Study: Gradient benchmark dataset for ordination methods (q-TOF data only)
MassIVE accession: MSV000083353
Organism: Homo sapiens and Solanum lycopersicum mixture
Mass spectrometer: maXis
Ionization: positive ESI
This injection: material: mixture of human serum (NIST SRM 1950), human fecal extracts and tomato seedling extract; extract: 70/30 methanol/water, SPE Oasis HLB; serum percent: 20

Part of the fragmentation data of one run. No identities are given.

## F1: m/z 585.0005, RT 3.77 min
Main peaks [over 10%] | 89.0606, 133.0856, 144.0769, 147.0415, 166.0899, 177.1106, 178.1114, 188.1030, 207.0527, 210.1184, 218.1028, 221.1374, 233.0690, 240.1133, 251.0823, 265.1639, 277.0978, 287.1478, 331.1665, 375.1991, 475.9906, 479.2467, 558.0108

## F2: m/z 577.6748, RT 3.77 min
Main peaks [over 10%] | 87.0430, 89.0591, 133.0843, 144.0770, 166.0874, 177.1113, 188.1023, 221.1385, 283.1765, 481.2558, 507.2763
Other peaks [up to 10%] | 102.0669, 130.0475, 131.0685, 134.0871, 217.0948, 222.1443, 243.1187, 265.1666, 277.0911, 284.1328, 391.1964, 419.2222, 435.2169, 437.2264, 437.2562, 479.2433, 551.3089, 569.3122

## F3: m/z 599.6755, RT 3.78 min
Main peaks [over 10%] | 89.0570, 133.0847, 144.0768, 166.0890, 177.1110, 182.0591, 188.1000, 196.0843, 199.0910, 210.1172, 221.1356, 232.1254, 243.1190, 262.1236, 277.0948, 337.2028, 435.2143, 479.2488, 525.2845

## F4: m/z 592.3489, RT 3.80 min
Main peaks [over 10%] | 89.0601, 133.0851, 144.0779, 177.1106, 221.1375, 283.1730, 393.2029, 437.2365, 470.2666
Other peaks [up to 10%] | 102.0690, 136.0784, 146.0930, 152.0599, 174.0732, 177.0522, 178.1102, 188.1057, 199.0942, 207.0532, 243.1214, 251.0787, 287.1435, 309.1958, 331.1726, 349.1890, 394.1601, 438.2306, 450.1539, 463.2458, 468.1296, 468.2474, 481.2666, 482.2549, 523.2693, 567.3101, 569.3145

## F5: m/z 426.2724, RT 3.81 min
Main peaks [over 10%] | 300.1824, 301.1886, 302.1909, 426.2731
Other peaks [up to 10%] | 118.0676, 122.0941, 123.0988, 126.0899, 134.0972, 137.0604, 144.0760, 145.0499, 150.0952, 160.0695, 166.0862, 178.0831, 180.1016, 228.1649, 241.1722, 271.1358, 272.1466, 273.1575, 286.1673, 303.1737, 410.3106

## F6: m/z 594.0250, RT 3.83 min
Main peaks [over 10%] | 89.0582, 102.0679, 133.0847, 134.0881, 177.1104, 221.1384, 345.1743, 470.2628
Other peaks [up to 10%] | 87.0428, 113.0571, 117.0926, 134.0640, 159.1017, 166.0914, 175.0957, 178.1147, 180.1023, 203.1301, 246.0815, 265.1647, 283.1712, 297.0789, 330.0926, 347.1742, 349.1798, 368.1681, 393.2098, 402.1353, 406.0973, 450.1558, 452.1607, 468.2391, 507.2748, 559.3067, 569.3148, 591.3099

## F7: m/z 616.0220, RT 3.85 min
Main peaks [over 10%] | 89.0585, 133.0845, 166.0931, 177.1109, 221.1367, 331.1666, 481.2635, 569.3043
Other peaks [up to 10%] | 115.0765, 131.0665, 144.0784, 168.1019, 178.1149, 199.0941, 234.1213, 243.0912, 243.1207, 265.1616, 279.1243, 283.1707, 305.1532, 393.1968, 435.2165, 437.2343, 463.2411, 479.2394, 494.2898, 525.2931, 595.3383, 613.2571, 613.3399

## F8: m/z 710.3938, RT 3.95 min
Main peaks [over 10%] | 120.0827, 280.1049, 293.1317, 459.2114, 460.2232, 585.3042, 586.3187, 587.3028, 708.3715
Other peaks [up to 10%] | 109.0297, 289.1458, 323.1443, 430.1686, 469.1281, 585.2463, 614.2088, 622.0261

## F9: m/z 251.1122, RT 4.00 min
Main peaks [over 10%] | 134.0459, 165.0232, 182.0492
Other peaks [up to 10%] | 107.0352, 109.0506, 135.0480, 140.0289, 150.0018, 152.0564, 167.0231, 183.0511, 184.0485, 194.0482

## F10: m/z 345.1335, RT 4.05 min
Main peaks [over 10%] | 165.0709, 166.0768, 201.0448, 202.0471, 203.0440
Other peaks [up to 10%] | 139.0651, 196.0805, 199.0333, 200.0461, 209.0926, 227.0631, 242.0292, 244.0358, 249.1268, 260.0357, 342.1977

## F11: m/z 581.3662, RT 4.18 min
Main peaks [over 10%] | 299.1734, 300.1797, 301.1868, 422.2419, 423.2511, 424.2592, 425.2624, 548.3279, 549.3408, 550.3447
Other peaks [up to 10%] | 110.0718, 111.0466, 187.1233, 235.1242, 239.0739, 245.1598, 253.1369, 257.1635, 259.1403, 271.0585, 272.0568, 273.1533, 285.1541, 286.1815, 301.1549, 303.1060, 314.1620, 350.2277, 394.2102, 419.2123, 426.2769, 435.0917, 549.2783, 551.3503, 578.3928, 579.3150

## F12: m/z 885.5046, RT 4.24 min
Main peaks [over 10%] | 343.1642, 468.2542, 469.2538, 593.3275, 594.3304, 760.4288, 885.5122
Other peaks [up to 10%] | 155.0702, 180.1075, 193.0565, 245.1148, 246.0484, 303.1924, 345.1795, 456.2372, 470.2612, 577.2982, 591.3259, 635.3368, 738.6406, 759.4186, 761.4304, 762.4528

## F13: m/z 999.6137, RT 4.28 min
Main peaks [over 10%] | 133.1032, 161.1321, 163.1495, 173.1335, 175.1480, 177.1637, 185.1277, 187.1465, 189.1629, 191.1423, 191.1800, 201.1640, 203.1066, 203.1769, 204.1852, 213.1647, 235.1338, 247.1701, 391.2982, 392.3007, 407.2929, 419.2920, 435.2887, 436.2918, 437.3059, 438.3106, 439.3193, 451.2827, 453.3001, 454.2906, 455.3136, 465.2991, 481.2964, 482.2890, 499.3082, 953.6025

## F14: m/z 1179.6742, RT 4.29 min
Main peaks [over 10%] | 147.1142, 155.0727, 173.0792, 187.1470, 191.1768, 201.1647, 203.1435, 203.1795, 213.1603, 219.1383, 235.1312, 245.1893, 247.1700, 249.1490, 391.2966, 409.3104, 410.3106, 419.2908, 423.2895, 433.2708, 435.2889, 436.2832, 437.3033, 438.3157, 451.2793, 453.3001, 454.3000, 455.3163, 456.3187, 457.3206, 465.2997, 471.3088, 473.3208, 481.2948, 483.3053, 499.3084

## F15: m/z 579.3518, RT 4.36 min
Main peaks [over 10%] | 255.1512, 329.1863, 330.1913, 422.2438, 423.2466, 424.2512, 454.2640, 455.2733, 547.3293
Other peaks [up to 10%] | 131.0033, 136.1149, 139.0455, 156.0753, 161.0578, 191.1106, 212.0954, 255.0880, 256.1331, 259.1769, 271.0994, 271.1451, 289.1394, 299.1344, 314.1674, 315.1722, 316.1465, 362.2307, 425.2470, 454.1762, 456.2772, 457.1412, 548.3339, 549.3332, 561.2003, 565.2495, 576.3698

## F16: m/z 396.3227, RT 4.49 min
Main peaks [over 10%] | 396.3277
Other peaks [up to 10%] | 94.0650, 129.0978, 163.0714, 171.1161, 187.0848, 213.1625, 241.0550, 247.9329, 272.1141, 321.2112, 339.2152

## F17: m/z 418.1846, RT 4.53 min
Main peaks [over 10%] | 130.0643, 244.0951, 245.0984, 289.1287, 290.1374
Other peaks [up to 10%] | 91.0467, 119.0470, 131.0680, 137.0602, 159.1191, 162.1356, 168.1068, 177.1252, 184.1131, 216.0926, 224.1117, 230.1196, 239.1819, 243.0798, 252.1243, 261.1100, 274.2260, 287.1113, 288.1227, 291.1312, 295.1429, 298.1686, 339.2146, 392.7816

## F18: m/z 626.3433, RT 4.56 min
Main peaks [over 10%] | 541.0103, 623.0319, 624.0352
Other peaks [up to 10%] | 291.9359, 331.9532, 393.9718, 394.9718, 413.9825, 414.3023, 414.9768, 415.9748, 477.9913, 478.9905, 540.0091, 542.0102, 559.0248, 622.0301, 622.9353

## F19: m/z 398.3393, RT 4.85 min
Main peaks [over 10%] | 398.3410
Other peaks [up to 10%] | 98.0964

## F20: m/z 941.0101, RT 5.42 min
Main peaks [over 10%] | 129.1019, 187.1072, 188.1112, 298.1390
Other peaks [up to 10%] | 136.0750, 155.0727, 181.0965, 189.1110, 209.0945, 210.1006, 214.1167, 242.1883, 259.0908, 300.1520, 316.1534, 410.2388, 428.2511, 481.2790, 499.2872, 500.2760, 550.2427, 592.2650, 607.2756, 646.3543, 647.3693, 717.3891, 720.3605, 849.4050

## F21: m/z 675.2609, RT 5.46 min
Main peaks [over 10%] | 644.2549, 645.2390, 657.2536, 660.2448, 675.2663
Other peaks [up to 10%] | 126.0907, 168.0344, 203.0452, 219.1331, 293.1980, 301.1473, 337.1920, 365.1408, 367.1718, 419.2234, 435.2202, 473.1470, 497.1777, 498.1775, 532.2399, 555.1857, 556.2020, 557.1927, 573.2059, 598.2300, 619.2115, 643.2430, 646.2688, 658.2485, 659.2664, 661.2537, 662.2496, 663.2390, 673.3281

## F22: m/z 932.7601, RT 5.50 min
Main peaks [over 10%] | 129.1030, 187.1078, 188.1089, 209.0919
Other peaks [up to 10%] | 86.0943, 102.0563, 155.1191, 181.0922, 187.0776, 195.1138, 242.1818, 243.1289, 256.1588, 298.1352, 300.1534, 316.1530, 350.1387, 499.2876, 607.2719, 612.3596, 619.3448, 720.3556, 833.4402, 849.3979

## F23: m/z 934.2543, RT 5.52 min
Main peaks [over 10%] | 129.1020, 187.1076, 188.1109, 209.0914
Other peaks [up to 10%] | 84.0806, 86.0947, 181.0968, 242.1860, 298.1380, 299.1436, 300.1520, 316.1506, 428.2492, 481.2791, 499.2864, 500.2918, 612.3712, 720.3536, 721.3627, 833.4380, 849.3991

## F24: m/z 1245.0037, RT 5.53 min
Main peaks [over 10%] | 129.1006, 141.0585, 155.0724, 187.1057, 188.1092, 199.1016, 205.1054, 242.1867, 316.1496, 499.2887, 651.2806, 1181.3274, 1243.3364
Other peaks [up to 10%] | 86.0955, 209.0791, 217.0862, 231.1232, 235.1160, 249.1323, 254.1460, 298.1407, 300.1541, 311.1667, 315.1678, 527.1992, 533.2759, 592.2717, 622.0233, 652.2860, 689.7758, 796.1025, 1137.9872, 1180.6337, 1180.9908, 1242.6744, 1243.0195

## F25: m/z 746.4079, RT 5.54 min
Main peaks [over 10%] | 102.0534, 129.1020, 187.1084, 213.1273
Other peaks [up to 10%] | 86.0983, 137.0581, 160.0825, 170.0682, 181.0977, 187.0638, 187.1451, 188.1045, 195.1127, 197.1275, 200.1444, 228.1365, 240.1174, 244.0925, 259.1124, 265.1165, 279.2061, 286.1447, 311.1748, 330.1331, 333.2420, 410.2428, 475.3007, 499.2857, 553.3429, 558.0208, 618.2469, 625.1790, 627.1806, 650.2809, 720.3620

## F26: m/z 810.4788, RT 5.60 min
Main peaks [over 10%] | 196.0961, 354.1192, 372.1310, 810.4752
Other peaks [up to 10%] | 159.0127, 165.1659, 178.0807, 189.1627, 197.0959, 201.1599, 203.1834, 205.1921, 218.1964, 247.1668, 256.1361, 261.1818, 264.0177, 287.0687, 339.0942, 355.0728, 355.1255, 373.1484, 393.3440, 413.2608, 439.3494, 650.3741

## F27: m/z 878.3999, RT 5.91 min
Main peaks [over 10%] | 285.2417, 308.1258, 309.1286
Other peaks [up to 10%] | 120.0826, 155.0727, 156.0722, 164.1107, 165.0922, 215.1433, 216.0993, 286.2441, 321.0523, 349.1543, 352.1842, 371.2033, 405.1984, 407.1825, 426.2640, 427.2633, 448.2448, 457.3230, 622.0323

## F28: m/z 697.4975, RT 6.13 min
Main peaks [over 10%] | 307.2234, 413.2658, 414.2704
Other peaks [up to 10%] | 308.2305, 415.2742

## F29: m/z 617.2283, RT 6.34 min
Main peaks [over 10%] | 264.9722, 282.9769, 283.0213, 300.9877, 317.1768, 477.9938, 540.0111, 617.2328
Other peaks [up to 10%] | 81.0744, 164.1053, 201.0067, 220.1485, 224.9694, 227.0857, 228.9533, 240.9709, 242.9851, 246.9584, 269.9340, 284.0270, 302.0011, 335.1910, 337.2478, 337.2782, 351.9637, 353.9508, 357.0135, 375.0308, 391.2218, 393.9724, 395.9663, 413.9799, 475.9997, 551.3086, 558.0097, 592.3275

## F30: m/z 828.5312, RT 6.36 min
Main peaks [over 10%] | 299.2574, 300.2632, 422.2649, 440.2778, 441.2829
Other peaks [up to 10%] | 123.0440, 155.0106, 184.0723, 185.0475, 209.0744, 211.0970, 216.0624, 268.2550, 301.2719, 337.2083, 371.2601, 379.2214, 379.2863, 393.2625, 398.2552, 436.2225, 437.2004, 438.1979, 438.2950, 471.3260, 511.2956, 617.2502

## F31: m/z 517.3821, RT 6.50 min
Main peaks [over 10%] | 184.0734, 457.2337, 487.3770, 515.3682, 517.3860
Other peaks [up to 10%] | 97.0678, 104.1081, 137.0490, 181.0819, 187.0634, 188.9773, 195.1722, 214.0936, 311.2590, 356.2911, 429.2288, 430.2371, 435.1860, 447.2388, 457.1825, 458.2201, 488.3822, 514.3252, 515.3371

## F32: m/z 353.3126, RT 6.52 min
Main peaks [over 10%] | 309.2877, 353.3161
Other peaks [up to 10%] | 91.0562, 121.1013, 183.1089, 253.1444, 265.2645, 309.2420, 332.2322, 335.3110, 337.2103, 338.9612

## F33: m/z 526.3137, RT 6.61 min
Main peaks [over 10%] | 145.0993, 149.1306, 199.1478, 213.1648, 309.2563, 310.2599, 337.2533, 355.2628, 356.2670
Other peaks [up to 10%] | 109.0997, 121.1003, 131.0878, 133.1031, 136.0415, 146.1035, 147.1136, 159.1180, 161.1333, 163.1471, 175.1444, 185.1319, 187.1477, 197.1320, 201.1649, 215.1813, 227.1399, 227.1810, 229.1660, 245.1539, 255.1746, 259.1709, 293.2358, 319.2423, 338.2592, 373.2726, 526.3123

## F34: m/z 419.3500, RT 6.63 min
Main peaks [over 10%] | 270.1404, 284.1561, 344.1757
Other peaks [up to 10%] | 109.0976, 123.1175, 145.1020, 147.1158, 156.0762, 159.1165, 161.1330, 183.1118, 187.1480, 199.1472, 201.0846, 215.1021, 215.1795, 242.1087, 251.1840, 254.1064, 255.2072, 256.1233, 257.1356, 271.1467, 282.1425, 300.1165, 328.1471, 342.1628, 343.1700

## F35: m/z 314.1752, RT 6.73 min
Main peaks [over 10%] | 103.0539, 131.0497, 135.0400, 138.0907, 161.0605, 169.0672
Other peaks [up to 10%] | 104.0587, 112.0760, 122.0669, 129.0725, 132.0510, 139.0893, 141.0686, 147.0794, 147.1208, 149.0578, 152.0996, 153.1171, 162.0646, 171.0712, 181.0525, 182.0709, 187.0781, 192.0953, 199.0740, 201.0936, 227.0687, 229.1386, 255.2274, 268.3005, 314.1737

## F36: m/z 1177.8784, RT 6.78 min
Main peaks [over 10%] | 357.2787, 358.2820, 375.2894
Other peaks [up to 10%] | 339.2686, 359.2858, 376.2925, 785.5926, 786.5976

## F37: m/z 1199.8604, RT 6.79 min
Main peaks [over 10%] | 415.2822, 416.2856, 807.5751
Other peaks [up to 10%] | 417.2890, 433.2924, 808.5775

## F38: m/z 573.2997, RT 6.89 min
Main peaks [over 10%] | 155.0099, 313.2745, 314.2761
Other peaks [up to 10%] | 95.0829, 173.0222, 184.0739, 239.2387, 257.2509, 261.0388, 317.0616

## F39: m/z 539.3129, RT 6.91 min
Main peaks [over 10%] | 104.1072, 146.9818, 337.2737, 473.1962, 483.2494
Other peaks [up to 10%] | 105.1112, 184.0724, 216.9655, 240.0988, 337.2009, 338.2111, 439.2216, 455.1772, 474.1999, 483.1872, 484.2507, 499.2118, 502.3258, 503.3317, 537.3041

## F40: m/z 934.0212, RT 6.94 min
Main peaks [over 10%] | 104.1057, 184.0737, 260.1599, 274.0876, 343.1416, 371.1346, 372.1407, 456.2257, 483.2497, 484.2240, 485.2341, 520.3365, 542.3210, 543.3245, 597.3066
Other peaks [up to 10%] | 143.1193, 171.1137, 183.1499, 203.1393, 313.1902, 313.2159, 324.2322, 344.1419, 359.2295, 373.1480, 502.3340, 543.2482, 544.3184, 582.3673, 598.3115, 666.3138, 684.3403, 728.3878, 737.3701, 826.4194, 855.5212
